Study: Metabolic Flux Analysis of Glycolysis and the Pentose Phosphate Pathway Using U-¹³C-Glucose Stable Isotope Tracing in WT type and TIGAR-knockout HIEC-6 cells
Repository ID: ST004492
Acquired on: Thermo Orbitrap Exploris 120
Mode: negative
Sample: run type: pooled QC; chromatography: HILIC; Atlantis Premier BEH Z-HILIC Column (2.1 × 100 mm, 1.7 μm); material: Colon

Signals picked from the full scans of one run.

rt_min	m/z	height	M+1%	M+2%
0.03	112.0516	2.0e5	-	-
0.03	116.9317	1.3e5	-	-
0.04	120.0316	2.1e5	-	-
0.05	114.9341	3.9e5	-	-
0.07	141.0169	6.0e5	-	-
0.11	114.9341	3.7e5	-	-
0.19	73.0295	3.5e5	-	-
0.22	114.9493	1.8e5	-	-
0.28	119.9470	2.6e5	-	-
0.31	119.9470	2.6e5	-	-
0.33	93.0206	1.8e5	-	-
0.34	489.2772	9.7e5	32	-
0.34	433.1403	6.8e5	29	-
0.34	343.1701	5.3e5	-	-
0.34	165.0408	5.3e5	-	-
0.34	149.0096	3.4e5	-	-
0.34	567.2855	3.3e5	-	-
0.34	443.2474	3.2e5	-	-
0.34	555.2853	2.2e5	-	-
0.34	470.2575	1.8e5	-	-
0.34	242.1760	1.7e5	-	-
0.34	112.0152	1.2e5	-	-
0.35	848.5341	9.1e5	50	-
0.35	144.8663	7.0e5	-	-
0.35	114.9340	5.6e5	-	-
0.35	585.2078	5.5e5	39	-
0.35	167.8343	5.4e5	-	-
0.35	91.0220	5.3e5	-	-
0.35	277.1660	4.8e5	-	-
0.35	841.5011	4.7e5	-	-
0.35	427.2007	4.4e5	-	-
0.35	573.2080	3.7e5	37	-
0.35	839.4875	3.5e5	-	-
0.35	843.5157	3.4e5	-	-
0.35	393.2778	3.3e5	-	-
0.35	817.5021	3.0e5	-	-
0.35	507.2877	2.4e5	-	-
0.35	313.0784	2.4e5	-	-
0.35	529.1196	2.1e5	-	-
0.35	570.2601	2.1e5	-	-
0.35	819.5173	6.9e5	52	-
0.35	454.1948	5.7e5	-	-
0.35	301.1662	5.4e5	-	-
0.35	365.3422	4.1e5	-	-
0.35	404.1500	3.6e5	-	-
0.35	367.2307	2.9e5	-	-
0.35	449.1734	2.8e5	-	-
0.35	205.1597	2.8e5	-	-
0.35	482.2263	2.8e5	-	-
0.35	455.2318	2.7e5	-	-
0.35	437.2401	2.3e5	-	-
0.35	80.9168	1.2e5	-	-
0.36	297.0472	5.3e5	-	-
0.36	381.2431	5.2e5	-	-
0.36	297.2798	5.2e5	-	-
0.36	250.1449	5.0e5	-	-
0.36	145.0268	5.0e5	-	-
0.36	132.9002	3.2e5	-	-
0.36	460.2251	2.9e5	-	-
0.36	133.0268	2.7e5	-	-
0.36	299.0263	2.5e5	-	-
0.36	357.2797	2.0e5	-	-
0.36	128.0353	1.6e5	-	-
0.37	309.2797	1.1e6	25	-
0.37	307.2640	6.5e5	-	-
0.37	337.3114	6.5e5	-	-
0.37	641.5717	5.4e5	-	-
0.37	355.2640	4.2e5	-	-
0.37	337.2054	3.3e5	-	-
0.37	331.2647	3.1e5	-	-
0.37	118.0159	2.6e5	-	-
0.37	137.8918	2.4e5	-	-
0.37	585.5102	1.1e6	37	-
0.37	864.5752	1.0e6	62	-
0.37	341.2694	8.9e5	33	-
0.37	669.4369	8.1e5	36	-
0.37	224.0274	8.0e5	-	-
0.37	363.2514	7.8e5	-	-
0.37	225.0251	6.9e5	-	-
0.37	73.0295	5.5e5	-	-
0.37	561.4858	5.3e5	-	-
0.37	295.2639	4.9e5	-	-
0.37	373.0449	4.7e5	-	-
0.37	295.2954	4.4e5	-	-
0.37	353.1990	3.5e5	-	-
0.37	289.0872	3.4e5	-	-
0.37	397.2263	2.8e5	-	-
0.37	240.0590	2.7e5	-	-
0.37	70.8165	2.7e5	-	-
0.37	824.5805	2.7e5	-	-
0.37	241.0566	2.5e5	-	-
0.37	104.0128	2.0e5	-	-
0.38	241.0490	7.1e5	-	-
0.38	794.5353	6.1e5	-	-
0.38	768.5175	5.7e5	-	-
0.38	890.5909	4.9e5	-	-
0.38	395.2440	4.7e5	-	-
0.38	422.3275	4.6e5	-	-
0.38	161.0217	3.7e5	-	-
0.38	830.5907	3.5e5	-	-
0.38	383.1892	3.1e5	-	-
0.38	812.5429	3.0e5	-	-
0.38	299.3088	2.9e5	-	-
0.38	183.0124	2.6e5	-	-
0.38	144.0316	2.4e5	-	-
0.38	184.9842	1.1e6	-	-
0.38	277.2171	9.1e5	-	-
0.38	814.5603	7.2e5	63	-
0.38	892.6056	5.0e5	-	-
0.38	267.2731	4.7e5	-	-
0.38	461.2939	4.4e5	-	-
0.38	533.4551	4.4e5	-	-
0.38	171.1026	4.1e5	-	-
0.38	796.5480	3.8e5	-	-
0.38	117.0207	3.6e5	-	-
0.38	271.2864	3.3e5	-	-
0.38	112.0516	2.8e5	-	-
0.38	119.0237	2.7e5	-	-
0.38	109.0155	2.6e5	-	-
0.38	282.2441	1.6e5	-	-
0.39	868.6039	9.1e5	-	-
0.39	135.8948	7.6e5	-	-
0.39	838.5588	7.1e5	81	-
0.39	450.3587	5.7e5	-	-
0.39	353.2115	4.6e5	-	-
0.39	766.5395	4.2e5	-	-
0.39	252.2049	3.2e5	-	-
0.39	85.0043	3.2e5	-	-
0.39	323.1685	2.8e5	-	-
0.39	121.0156	2.6e5	-	-
0.40	165.0409	9.0e5	-	-
0.40	354.2470	8.7e5	-	-
0.40	356.2629	8.2e5	37	-
0.40	722.5350	8.2e5	-	-
0.40	149.0608	7.8e5	-	-
0.40	746.5117	6.7e5	-	-
0.40	432.1930	4.7e5	-	-
0.40	160.0377	3.8e5	-	-
0.40	776.5440	3.0e5	-	-
0.40	237.1860	1.0e6	-	-
0.40	842.5906	1.0e6	53	-
0.40	299.0265	1.0e6	-	-
0.40	251.2017	9.2e5	-	-
0.40	249.1859	8.4e5	-	-
0.40	298.1294	5.8e5	-	-
0.40	309.2048	5.3e5	-	-
0.40	445.1865	4.7e5	-	-
0.40	804.5753	4.3e5	58	-
0.40	355.1579	4.1e5	-	-
0.40	80.0016	4.1e5	-	-
0.40	692.4624	3.8e5	-	-
0.40	146.0346	3.7e5	-	-
0.40	250.9759	2.7e5	-	-
0.40	831.5949	2.7e5	-	-
0.40	96.0203	2.7e5	-	-
0.40	556.2676	2.6e5	-	-
0.40	283.2278	2.5e5	-	-
0.40	769.5214	2.4e5	-	-
0.40	155.0713	2.3e5	-	-
0.41	690.4502	8.6e5	45	-
0.41	357.1494	7.9e5	-	-
0.41	295.2276	7.6e5	-	-
0.41	283.1104	7.4e5	-	-
0.41	84.9906	5.8e5	-	-
0.41	748.5252	5.6e5	-	-
0.41	664.4351	5.3e5	-	-
0.41	762.5291	4.9e5	41	-
0.41	764.5413	3.6e5	-	-
0.41	309.1530	2.8e5	-	-
0.41	114.9493	2.7e5	-	-
0.41	697.3914	2.7e5	-	-
0.41	247.1702	2.6e5	-	-
0.41	113.0608	2.5e5	-	-
0.41	216.0817	2.3e5	-	-
0.41	317.2121	2.2e5	-	-
0.41	774.5425	1.8e5	-	-
0.42	144.0455	4.3e5	-	-
0.42	169.0870	3.3e5	-	-
0.42	293.2120	3.2e5	-	-
0.42	708.4454	2.8e5	-	-
0.42	734.4615	2.4e5	-	-
0.42	285.2434	1.9e5	-	-
0.42	223.1703	8.5e5	-	-
0.42	151.0401	6.6e5	-	-
0.42	207.1391	6.3e5	-	-
0.42	197.0203	4.0e5	-	-
0.42	255.1964	3.0e5	-	-
0.42	319.2279	2.8e5	-	-
0.42	281.1733	2.7e5	-	-
0.42	720.5206	1.6e5	-	-
0.42	797.5516	1.2e5	-	-
0.43	224.0563	2.2e5	-	-
0.43	273.1707	1.6e5	-	-
0.44	233.1546	3.2e5	-	-
0.44	235.1704	3.0e5	-	-
0.44	311.2227	2.9e5	-	-
0.44	314.2160	2.4e5	-	-
0.44	641.0905	1.8e5	-	-
0.44	285.1343	1.8e5	-	-
0.44	734.5533	1.8e5	40	-
